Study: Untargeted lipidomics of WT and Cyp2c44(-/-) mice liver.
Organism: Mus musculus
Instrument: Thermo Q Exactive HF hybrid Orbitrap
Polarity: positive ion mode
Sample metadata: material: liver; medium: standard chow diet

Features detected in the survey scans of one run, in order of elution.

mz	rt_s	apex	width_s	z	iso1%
574.3588	121	1.6e6	11	-	-
394.2588	121	1.6e6	7	-	-
476.3212	121	1.6e6	13	-	-
532.3462	121	1.6e6	17	-	-
488.3201	121	1.6e6	20	-	-
281.2112	121	1.6e6	14	-	-
446.3107	121	1.6e6	9	-	-
432.2946	121	1.6e6	26	-	-
620.3644	121	1.6e6	25	-	-
329.2322	121	1.5e6	21	-	-
463.2899	121	1.5e6	5	-	-
384.2739	121	1.5e6	16	-	-
439.2702	121	1.5e6	29	-	-
355.2481	121	1.5e6	8	-	-
404.3004	121	1.4e6	3	-	-
457.2790	121	1.4e6	29	-	-
602.3536	121	1.4e6	19	-	-
442.3157	121	1.4e6	32	-	-
456.2948	121	1.4e6	40	-	-
604.3688	121	1.4e6	19	-	-
279.1954	121	1.4e6	47	-	-
441.2841	121	1.4e6	11	-	-
502.3359	121	1.4e6	16	-	-
414.2842	121	1.4e6	41	-	-
500.3210	121	1.3e6	60	-	-
409.2580	121	1.3e6	63	-	-
405.2845	121	1.3e6	4	-	-
664.3909	121	1.3e6	18	-	-
501.3054	121	1.3e6	20	-	-
406.2796	121	1.3e6	19	-	-
528.3162	121	1.2e6	33	-	-
369.2633	121	1.2e6	6	-	-
334.2588	121	1.2e6	3	-	-
514.3358	121	1.2e6	12	-	-
337.2373	121	1.2e6	61	-	-
516.3513	121	1.2e6	10	-	-
472.3262	121	1.2e6	7	-	-
588.3733	121	1.1e6	8	-	-
428.3000	121	1.1e6	78	-	-
542.2939	121	1.1e6	16	-	-
572.3429	121	1.1e6	48	-	-
397.2583	121	1.1e6	15	-	-
483.2946	121	1.1e6	14	-	-
443.3001	121	1.1e6	6	-	-
387.2740	121	1.1e6	5	-	-
376.2691	121	1.1e6	15	-	-
303.2314	121	1.1e6	9	-	-
399.2739	121	1.1e6	4	-	-
600.3335	121	1.1e6	3	-	-
662.3752	121	1.1e6	35	-	-
648.3961	121	1.0e6	12	-	-
544.3468	121	1.0e6	13	-	-
390.2851	121	1.0e6	8	-	-
520.3465	121	1.0e6	5	-	-
632.3651	121	9.9e5	20	-	-
576.3747	121	9.9e5	4	-	-
578.3540	121	9.9e5	20	-	-
634.3807	121	9.9e5	11	-	-
479.3031	121	9.8e5	21	-	-
646.3806	121	9.7e5	21	-	-
411.2737	121	9.6e5	8	-	-
660.3952	121	9.5e5	7	-	-
622.3798	121	9.4e5	12	-	-
420.2939	121	9.3e5	13	-	-
606.3844	121	9.1e5	6	-	-
562.3589	121	9.0e5	5	-	-
496.3117	121	9.0e5	9	-	-
485.3105	121	8.8e5	12	-	-
503.3212	121	8.8e5	8	-	-
465.2852	121	8.8e5	17	-	-
313.2009	122	4.3e6	29	-	-
384.2371	122	3.6e6	15	-	-
422.2750	122	3.5e6	6	1	30
285.2061	122	3.1e6	6	-	-
311.2217	122	2.8e6	33	-	-
374.2899	122	2.5e6	9	-	-
346.2586	122	2.4e6	14	-	-
302.2326	122	1.8e6	24	-	-
430.3159	122	1.6e6	54	-	-
327.2531	122	1.5e6	5	-	-
277.1794	122	1.3e6	32	-	-
239.2006	122	1.3e6	4	-	-
485.2732	122	1.1e6	4	-	-
429.2845	122	1.0e6	4	-	-
388.3060	122	9.9e5	6	-	-
477.2689	123	2.8e6	8	-	-
419.2274	123	2.4e6	7	-	-
272.2220	124	9.0e6	8	-	-
237.1849	124	5.1e6	8	1	16
300.2533	124	1.1e6	8	-	-
225.1961	125	2.4e6	8	-	-
441.2092	125	1.3e6	8	-	-
457.1831	125	9.1e5	8	-	-
345.2098	125	8.9e5	7	-	-
277.1434	126	1.7e6	12	-	-
535.3107	128	1.5e6	12	-	-
269.2112	129	1.7e6	55	-	-
328.2482	134	3.2e6	13	1	21
326.1962	134	1.8e6	10	-	-
310.2013	134	1.2e6	9	-	-
